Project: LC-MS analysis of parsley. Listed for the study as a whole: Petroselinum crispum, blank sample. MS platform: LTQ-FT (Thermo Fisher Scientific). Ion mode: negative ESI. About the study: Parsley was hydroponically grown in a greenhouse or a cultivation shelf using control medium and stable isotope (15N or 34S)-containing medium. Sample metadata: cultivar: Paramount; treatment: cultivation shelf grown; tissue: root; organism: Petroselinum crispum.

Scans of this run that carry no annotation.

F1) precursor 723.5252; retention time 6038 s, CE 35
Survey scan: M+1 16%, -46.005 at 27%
255.2613	472
358.1817	233
387.4220	672
455.4190	271
483.4053	195
485.4754	263
547.4485	368
606.4330	280
635.2752	394
649.5061	210
651.6161	171
663.8217	228
667.4603	241
677.5785	233
678.9911	999
679.7469	506
685.4520	261
687.4261	841
689.5770	241
705.5974	634
706.3729	212
719.7819	211

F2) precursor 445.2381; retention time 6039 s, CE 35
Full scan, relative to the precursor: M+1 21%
154.1746	84
157.8353	44
271.3414	369
272.7215	41
288.0825	80
361.2832	51
373.4384	132
374.3889	41
377.2201	50
381.1369	999
388.3474	97
389.4522	76
399.4158	68
401.3336	168
402.1449	49
408.3825	68
409.4164	167
417.9742	58
426.4847	87
427.4790	379
429.7369	95
439.3380	59

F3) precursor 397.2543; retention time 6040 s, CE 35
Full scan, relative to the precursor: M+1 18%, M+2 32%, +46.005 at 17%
137.0708	91
243.1407	69
281.2953	75
301.3284	80
312.3688	88
325.3647	999
326.3384	101
327.7919	80
329.1795	77
341.1074	80
350.3129	67
353.3257	609
354.3483	166
359.2319	92
360.2141	63
361.2208	229
367.3559	112
369.3564	108
376.8336	57
378.8335	160
379.4573	553
380.3377	96

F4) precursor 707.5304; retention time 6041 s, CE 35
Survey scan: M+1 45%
299.2166	999
377.2435	125
411.2930	121
465.4946	91
482.4695	103
517.4266	77
584.4494	93
598.2365	153
619.4255	255
627.3469	131
633.5569	141
647.5150	93
653.4890	213
661.0449	351
661.6553	103
663.2658	440
665.0115	89
671.4527	197
675.4222	93
686.7936	117
688.7809	792
689.6929	699

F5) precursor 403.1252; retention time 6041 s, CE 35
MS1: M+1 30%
221.0385	67
289.0419	60
321.2628	153
323.2025	999
384.4023	76
385.4016	84
387.3671	73

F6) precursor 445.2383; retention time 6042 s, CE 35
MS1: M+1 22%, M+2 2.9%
223.0785	49
229.1908	74
263.1990	48
271.2198	182
308.2714	55
335.3795	108
353.2823	58
359.1712	71
361.3290	60
381.1348	999
388.3494	158
389.4496	175
398.2834	48
399.3848	73
400.8881	325
407.4796	238
408.4963	216
417.2655	89
426.2964	80
427.2163	210
429.2664	90
439.5267	197

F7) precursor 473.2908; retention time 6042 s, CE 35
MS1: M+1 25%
159.9857	90
174.9880	284
429.4191	140
441.3734	999

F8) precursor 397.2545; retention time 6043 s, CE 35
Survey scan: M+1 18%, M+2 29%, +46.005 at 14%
191.0186	51
249.0965	50
251.2591	227
309.2575	59
310.0409	97
310.9935	154
312.9293	60
323.3108	52
325.3462	839
331.0898	133
335.1586	327
339.3320	83
351.3973	317
353.2563	841
355.4114	85
359.0605	116
361.2881	187
369.3917	153
373.2790	77
379.4193	999
380.3370	146
395.1119	74

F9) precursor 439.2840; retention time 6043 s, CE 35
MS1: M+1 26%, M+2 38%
165.1573	110
245.1362	52
255.2806	62
268.2087	52
298.1189	65
319.3174	49
331.1883	97
337.3690	71
355.0893	91
367.4377	52
377.4190	106
379.3569	62
382.2863	98
385.4106	66
393.9384	70
395.1830	710
403.2063	86
411.4796	190
420.3636	54
421.3119	999
422.2740	116
435.3894	68

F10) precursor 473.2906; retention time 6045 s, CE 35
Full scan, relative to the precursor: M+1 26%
160.0345	71
174.9874	261
373.4100	176
429.4621	140
441.3553	999
442.3684	33

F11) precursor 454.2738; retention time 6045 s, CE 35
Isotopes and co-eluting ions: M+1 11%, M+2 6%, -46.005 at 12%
200.9418	33
408.4603	999
435.4649	49
436.3979	41

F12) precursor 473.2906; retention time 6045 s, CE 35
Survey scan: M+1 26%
160.0472	72
175.0000	302
175.9790	35
373.3578	178
429.4528	137
430.3899	61
441.3792	999
442.4270	329

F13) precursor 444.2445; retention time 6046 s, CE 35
178.1862	125
219.1805	120
258.0027	129
259.2039	110
277.0119	295
285.2602	223
320.1627	113
351.3197	148
369.3872	374
382.3380	392
383.0489	121
387.3669	821
389.4662	557
390.3972	185
398.3390	220
400.3112	999
407.4353	148
408.4219	341
425.4318	539
426.1803	192
437.2804	147
439.2414	119

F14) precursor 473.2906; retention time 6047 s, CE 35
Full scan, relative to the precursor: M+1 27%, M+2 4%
159.9648	90
175.0264	328
176.1017	40
373.3680	168
429.4581	200
430.4530	69
441.3940	999
442.3893	332

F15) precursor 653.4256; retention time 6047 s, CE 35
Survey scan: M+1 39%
387.3962	93
388.3883	60
389.2873	59
411.3433	152
479.7729	77
481.8534	75
523.2689	211
531.3998	144
555.5802	104
565.6611	65
579.3708	89
597.3860	999
599.4657	593
605.0403	131
607.3095	357
608.2300	67
609.5396	549
610.6533	186
617.5546	157
635.3942	359
637.4329	326
638.3166	94

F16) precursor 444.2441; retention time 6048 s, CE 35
218.8723	119
353.4052	61
360.0142	140
361.3530	55
363.2919	60
369.4090	999
370.3976	335
371.2727	156
386.2708	70
387.4174	518
389.4252	604
390.4201	127
398.1811	140
399.4029	385
400.3016	273
407.3644	95
408.3502	349
412.0315	69
415.3471	106
425.4796	304
426.3920	362
427.2127	55

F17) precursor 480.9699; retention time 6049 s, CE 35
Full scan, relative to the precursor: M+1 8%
169.0186	346
218.9054	165
280.9868	999
331.1057	651
434.4066	108
437.3630	48
449.3457	97
462.6662	36
463.5258	61

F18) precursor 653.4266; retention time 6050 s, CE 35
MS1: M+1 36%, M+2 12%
249.2732	84
256.9605	76
300.9529	46
341.3514	95
387.3171	125
399.3094	43
411.4687	79
424.3279	49
565.1234	200
575.4182	55
581.4778	179
593.4781	42
595.2543	114
597.4566	999
599.4023	392
605.7108	46
607.3198	349
609.6287	221
617.3195	111
635.0720	86
635.7159	114
637.4532	168

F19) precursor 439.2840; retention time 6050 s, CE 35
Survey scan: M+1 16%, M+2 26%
182.8607	88
184.9243	79
245.2223	58
259.1895	71
297.3399	157
309.1891	52
311.0477	53
331.4037	50
341.2526	63
349.3869	48
363.1263	170
367.3714	313
369.3188	191
377.3990	175
379.4560	84
383.2653	87
385.2839	96
393.3772	409
395.3893	499
413.0928	76
421.3012	999
422.4817	75

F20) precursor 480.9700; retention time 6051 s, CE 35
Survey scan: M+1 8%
168.9468	647
218.9530	248
230.8810	40
281.1018	999
331.0123	763
331.9746	57
408.3910	53
421.2240	34
434.3268	350
435.3942	33
436.3532	98
437.4291	36
449.3834	83
462.4271	34
463.5157	106

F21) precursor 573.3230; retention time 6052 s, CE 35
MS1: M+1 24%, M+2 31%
519.5306	999
529.1996	88
555.4433	39

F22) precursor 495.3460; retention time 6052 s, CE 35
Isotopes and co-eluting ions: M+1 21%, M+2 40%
421.2720	45
431.1322	828
451.3682	124
457.2138	40
459.4597	63
477.0540	72
477.6773	75
478.6611	92
479.3581	103
480.3740	999
481.3310	197

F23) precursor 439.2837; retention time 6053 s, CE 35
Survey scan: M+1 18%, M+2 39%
171.0634	68
187.1189	61
241.0805	51
275.2005	77
286.1573	60
305.2721	52
351.3597	140
359.3707	142
366.1141	112
373.0475	75
379.3880	283
381.3808	114
387.0555	149
387.6775	222
395.2143	342
396.4413	55
397.4086	999
401.3871	67
405.9388	126
413.4566	109
423.3687	503
424.4692	61

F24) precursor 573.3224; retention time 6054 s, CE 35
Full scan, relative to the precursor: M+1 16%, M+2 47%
519.5217	999
529.3889	70
555.3127	53

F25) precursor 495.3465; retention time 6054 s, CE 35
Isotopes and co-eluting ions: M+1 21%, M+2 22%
313.1719	38
341.2724	52
367.2439	43
430.5201	33
431.1563	999
433.5215	40
449.2130	36
451.4296	119
458.3475	31
467.0676	32
476.4260	58
477.4722	235
478.5322	51
479.2434	176
480.4262	751
481.4330	102

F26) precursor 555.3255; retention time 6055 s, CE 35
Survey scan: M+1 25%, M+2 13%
249.0607	90
270.8154	159
343.0544	131
381.8030	103
386.2194	150
403.0402	90
411.2134	133
426.3142	149
449.3251	148
452.4330	115
479.4349	451
481.2543	121
483.5234	211
484.3734	229
487.4060	85
492.5407	99
495.2405	186
510.3639	193
511.4400	433
513.3968	204
519.4437	315
537.2545	999

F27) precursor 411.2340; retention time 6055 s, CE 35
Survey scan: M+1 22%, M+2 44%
144.0346	39
179.1180	43
229.1026	41
259.2939	97
263.1178	36
265.2007	32
267.1772	62
307.2230	34
307.9542	31
339.2811	698
353.0822	62
357.3910	131
367.1648	473
375.2914	46
379.3947	32
381.6625	96
383.2028	70
390.3771	189
391.4120	109
392.3957	463
393.4536	999

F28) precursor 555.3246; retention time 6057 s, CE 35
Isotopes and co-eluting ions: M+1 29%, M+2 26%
261.0753	140
368.9457	145
409.4734	149
410.8616	235
425.0555	226
427.4451	177
459.5372	176
463.4240	403
473.9774	181
483.5054	331
487.5054	244
493.7451	196
501.2608	184
509.0034	881
510.2369	666
511.3489	999
521.8179	134
523.1632	250
536.9043	658
537.6229	864
538.4183	150
539.4412	391

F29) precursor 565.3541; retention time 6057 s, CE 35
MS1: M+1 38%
191.2114	106
252.1489	225
271.0692	123
294.9045	112
353.1135	108
363.2098	108
368.3232	114
382.3377	263
387.3358	129
394.1235	185
476.4135	114
479.3909	327
506.3062	999
506.9335	181
521.4091	281
528.7233	130
532.4838	152
536.6702	161
547.5115	120
548.5375	710
549.4446	268
552.6718	114

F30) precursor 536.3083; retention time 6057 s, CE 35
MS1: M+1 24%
244.7633	58
269.0927	192
287.1684	152
289.1361	82
312.1174	93
315.3207	119
325.0873	69
420.1465	145
464.0131	142
477.3638	254
490.4064	216
492.4352	442
493.5101	291
498.0885	376
499.3365	142
500.4102	169
507.2092	138
508.4596	408
517.8679	406
519.0004	539
520.2670	79
521.4507	999

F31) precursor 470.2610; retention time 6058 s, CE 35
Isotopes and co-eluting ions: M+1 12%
341.2369	35
395.3861	36
398.4690	33
424.3438	31
426.2999	999
451.3867	660
452.3304	401
453.4449	123
455.2480	76

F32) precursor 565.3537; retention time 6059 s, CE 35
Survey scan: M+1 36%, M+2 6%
269.2388	80
328.3685	209
338.1440	84
344.3958	180
351.2256	58
408.5028	72
453.1459	71
477.1252	60
482.3592	77
493.6733	68
506.4091	999
512.4600	71
514.0054	182
519.3581	100
520.3397	637
521.3404	203
522.5322	713
528.2233	114
530.7127	154
538.2227	143
547.5767	433
548.5712	115

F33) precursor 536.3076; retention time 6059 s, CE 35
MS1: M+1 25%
243.8926	219
244.9525	412
258.9952	526
281.0541	155
297.1160	255
382.4490	408
409.1989	411
434.6757	345
468.3317	186
474.7498	213
490.4590	263
492.5316	236
498.4733	535
500.4676	729
501.2627	191
505.7259	261
507.5440	338
518.1812	772
519.2681	989
520.4572	636
521.6539	999
531.4016	287

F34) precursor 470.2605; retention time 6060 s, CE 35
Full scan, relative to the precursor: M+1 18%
317.1062	68
379.9204	31
426.2383	999
434.3372	39
438.2490	33
451.3679	582
452.3354	273
453.3548	115
455.3712	96

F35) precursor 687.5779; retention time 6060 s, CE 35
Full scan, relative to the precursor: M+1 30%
279.2298	56
280.3520	59
311.1342	40
424.4835	38
483.2098	39
507.5380	52
599.4457	44
641.7800	999
651.8347	41
666.0573	53
669.8292	49

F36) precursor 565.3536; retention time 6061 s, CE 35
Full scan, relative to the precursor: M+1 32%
269.1204	999
270.0724	583
271.1705	339
311.6894	169
325.1755	139
369.6706	151
431.0362	241
433.3685	289
469.4770	173
477.4752	298
493.0807	151
497.5579	196
507.4464	358
509.4896	166
518.8686	250
519.5833	379
521.4453	432
523.5149	135
535.2136	288
547.2762	706
547.9901	314
549.4066	204

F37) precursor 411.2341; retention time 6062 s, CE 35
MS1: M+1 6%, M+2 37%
228.1626	58
262.0323	36
263.2708	70
269.3287	37
299.2118	40
322.7958	92
325.2765	90
327.1552	97
328.3237	53
345.7870	84
350.3921	116
351.4349	158
357.1516	484
366.3825	44
367.2340	426
368.3897	69
375.4375	214
381.3237	142
391.8885	856
393.4123	999
394.4482	40
395.3112	360

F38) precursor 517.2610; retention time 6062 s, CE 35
166.0576	41
174.9952	41
219.0408	64
293.3417	63
305.3337	71
313.3565	56
319.2195	42
363.4335	86
417.2352	69
430.3911	47
441.2394	158
463.3909	999
473.4625	436
474.7603	88
475.6627	139
476.4405	78
480.8290	46
489.3520	62
499.4537	831
501.6116	113
502.3287	43
513.0892	70

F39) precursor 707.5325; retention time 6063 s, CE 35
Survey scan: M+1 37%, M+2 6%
331.1665	90
363.4254	96
376.2082	96
448.0258	119
517.4650	118
539.4105	153
541.4747	112
579.3387	120
600.4116	141
621.3502	81
623.9286	127
633.6550	146
645.2928	235
651.7648	90
653.3765	999
660.9500	321
663.1700	314
666.3480	101
671.5755	202
675.3801	108
689.1171	134
690.1777	285

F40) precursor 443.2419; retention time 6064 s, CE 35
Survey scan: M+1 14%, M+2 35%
145.1314	47
243.1756	60
249.2440	48
277.3343	107
293.2358	58
327.4006	109
337.2517	138
351.3812	172
353.3485	222
355.2048	77
369.4356	999
389.4270	137
396.1421	63
397.2943	117
398.3489	67
399.4023	279
401.3682	63
407.3555	686
411.3985	58
415.2958	47
424.4732	126
425.4373	245

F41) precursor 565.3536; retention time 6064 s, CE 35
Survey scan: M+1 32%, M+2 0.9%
178.0432	246
269.1486	626
270.1588	472
272.1819	154
323.1710	131
394.3174	117
397.4301	356
433.2944	306
453.4670	133
467.3294	283
485.4799	396
492.1783	151
505.5408	119
507.5557	236
511.2612	185
519.5056	999
520.6002	130
521.5942	338
529.4336	422
546.6883	255
547.4827	684
550.5051	158

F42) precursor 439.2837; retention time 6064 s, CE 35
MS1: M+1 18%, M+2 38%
125.0740	50
215.2493	45
271.0827	60
289.3603	89
312.9984	98
313.6674	79
325.0699	40
340.4152	46
343.3971	53
369.4262	85
373.1869	57
381.4031	189
393.4582	52
395.1733	287
397.2240	999
399.7178	64
403.3330	45
404.9812	64
413.2589	94
421.3861	58
422.6611	116
423.3876	698

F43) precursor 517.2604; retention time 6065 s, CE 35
174.7926	45
233.2877	52
311.0391	98
360.3687	39
389.3344	72
423.4577	63
438.4001	58
445.5352	42
448.1317	99
455.4745	85
460.5120	48
463.4188	999
471.2496	123
472.7661	62
473.5082	369
475.3721	258
485.4496	168
489.4067	78
499.5004	368
501.1522	87
502.5363	75
511.2884	109

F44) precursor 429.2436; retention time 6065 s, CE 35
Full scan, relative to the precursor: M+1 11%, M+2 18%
143.9390	83
161.9821	63
176.9123	97
260.9408	93
273.3279	98
301.2342	58
325.1432	56
329.3073	74
330.1558	67
341.2774	358
356.9935	109
368.9597	59
382.8067	76
385.3271	338
386.1425	57
387.3734	127
393.3939	212
395.6809	101
401.1565	195
411.3208	999
413.0024	85
414.2530	449

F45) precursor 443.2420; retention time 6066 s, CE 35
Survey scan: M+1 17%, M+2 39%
193.1004	306
217.2137	101
293.1763	187
298.3707	146
313.2870	101
335.3227	155
337.3901	282
353.3488	203
355.2696	382
369.3261	769
375.3598	96
381.4558	119
388.2093	238
389.4126	511
398.2859	175
399.4012	707
400.1479	115
407.4705	999
415.5082	345
424.3211	439
425.2518	662
437.2380	111

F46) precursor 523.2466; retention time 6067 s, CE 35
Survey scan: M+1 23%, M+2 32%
239.2924	53
253.9302	80
267.1603	146
269.0272	376
279.2014	50
377.2125	56
395.3021	68
419.3498	47
449.5182	95
451.4709	61
461.5274	158
467.3644	770
469.4183	334
477.5571	102
479.4003	427
487.3355	128
496.0999	75
504.7256	305
505.5717	270
506.4982	263
507.3504	999
508.4022	415

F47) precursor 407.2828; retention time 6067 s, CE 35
389.3284	999

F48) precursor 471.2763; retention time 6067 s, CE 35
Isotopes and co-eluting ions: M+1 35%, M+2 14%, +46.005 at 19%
149.0157	41
201.1214	54
258.9709	30
275.1001	31
319.3005	169
361.4481	55
369.2669	34
386.8839	52
413.2501	37
425.1748	148
426.2307	230
427.3764	999
443.2384	40
452.2754	212
453.3745	273
454.2534	60
455.5069	62
456.2783	36

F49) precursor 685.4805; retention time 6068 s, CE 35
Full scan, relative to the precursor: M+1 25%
255.2403	283
279.3423	999
423.4055	72
433.4008	42
604.9847	35
641.4879	56
649.4559	52
667.0910	117
667.9679	39

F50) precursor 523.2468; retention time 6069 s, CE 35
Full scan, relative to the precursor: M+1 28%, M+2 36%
269.0378	182
270.0682	51
311.9982	66
317.3063	104
323.0820	45
341.3376	50
380.8149	46
394.9196	90
410.3194	48
415.1967	68
435.2991	110
437.7258	64
441.1049	51
467.4018	477
469.4641	158
477.3892	69
479.5291	286
504.5911	235
505.4159	999
506.2051	223
507.2880	868
508.3226	482

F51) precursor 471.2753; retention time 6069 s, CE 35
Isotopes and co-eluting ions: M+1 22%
193.1849	52
298.1967	38
319.2322	108
343.3466	42
381.2596	62
387.2793	81
399.1062	37
407.4262	115
409.4265	33
411.4601	51
417.4661	38
425.1696	135
427.2592	999
443.1568	51
452.4272	183
453.3505	312
454.2914	70
455.5074	149
468.9873	33

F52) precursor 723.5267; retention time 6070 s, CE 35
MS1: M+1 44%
253.2063	672
255.2444	699
256.0659	547
298.9753	463
315.2582	477
339.2417	470
387.4687	999
391.3355	545
393.3994	229
401.4847	280
425.7378	188
454.3956	372
465.2994	283
552.4553	249
583.5288	208
601.6389	247
648.8578	609
667.4511	258
668.1907	189
679.1391	438
705.0690	635
706.2925	304

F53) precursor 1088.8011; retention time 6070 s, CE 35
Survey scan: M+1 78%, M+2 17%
341.1217	47
459.2590	34
549.4525	43
571.5842	83
615.5497	147
643.7045	52
669.5942	44
713.6319	37
758.2369	53
759.5581	266
760.7386	181
888.2745	125
930.8815	58
997.5354	94
1027.9370	91
1031.3345	138
1043.3804	999
1043.9930	135
1045.7456	130
1065.1085	61
1070.7924	81
1072.9236	193

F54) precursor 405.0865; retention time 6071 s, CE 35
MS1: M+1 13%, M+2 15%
181.0001	77
221.2266	101
223.2027	999
239.1733	39
277.0494	120
289.3339	52
303.1282	450
323.2113	55
361.3495	70
386.2795	48
387.3716	979
388.4394	53
389.3520	58

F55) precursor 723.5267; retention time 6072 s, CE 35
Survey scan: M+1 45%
253.2639	184
255.2165	357
256.1938	272
297.3044	270
315.0413	303
371.2575	186
387.3507	346
549.3746	248
595.1805	247
623.8452	347
651.4438	340
653.7958	179
655.2715	342
661.0516	206
663.5798	579
666.6782	192
668.8490	205
679.2156	269
685.5193	205
687.5325	265
705.6628	999
715.5701	197

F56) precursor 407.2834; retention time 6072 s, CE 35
389.3199	999

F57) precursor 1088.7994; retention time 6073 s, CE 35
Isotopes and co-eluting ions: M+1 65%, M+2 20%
758.5386	408
759.5962	123
777.5522	87
789.3444	113
849.0848	39
896.9830	48
903.9998	63
971.0778	84
980.9128	77
1039.8298	44
1042.9165	419
1043.7920	999
1046.4998	47
1075.1670	43

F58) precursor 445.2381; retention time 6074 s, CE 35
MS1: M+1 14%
199.2027	37
312.3308	34
331.2527	53
353.2672	42
381.1400	999
388.6557	179
400.8090	265
402.3746	38
407.4572	131
408.3156	45
409.4211	233
415.9016	51
417.3570	68
426.8864	249
427.5150	224

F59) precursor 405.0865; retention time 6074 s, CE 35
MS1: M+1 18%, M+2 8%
180.9808	40
221.1910	93
223.2150	999
239.1743	45
277.1407	61
303.1024	283
323.0900	41
387.3462	655
389.3268	30

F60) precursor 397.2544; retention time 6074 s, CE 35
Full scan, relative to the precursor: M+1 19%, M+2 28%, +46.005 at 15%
151.0761	53
269.2621	64
309.2843	84
312.2126	52
313.1491	68
325.3160	665
326.6981	72
327.3709	63
335.3905	285
337.3295	62
341.0422	59
343.3821	976
351.1548	76
351.7552	91
353.1469	307
356.1820	51
359.0951	65
361.0356	188
367.3828	57
377.4040	95
379.4090	999
380.1384	82
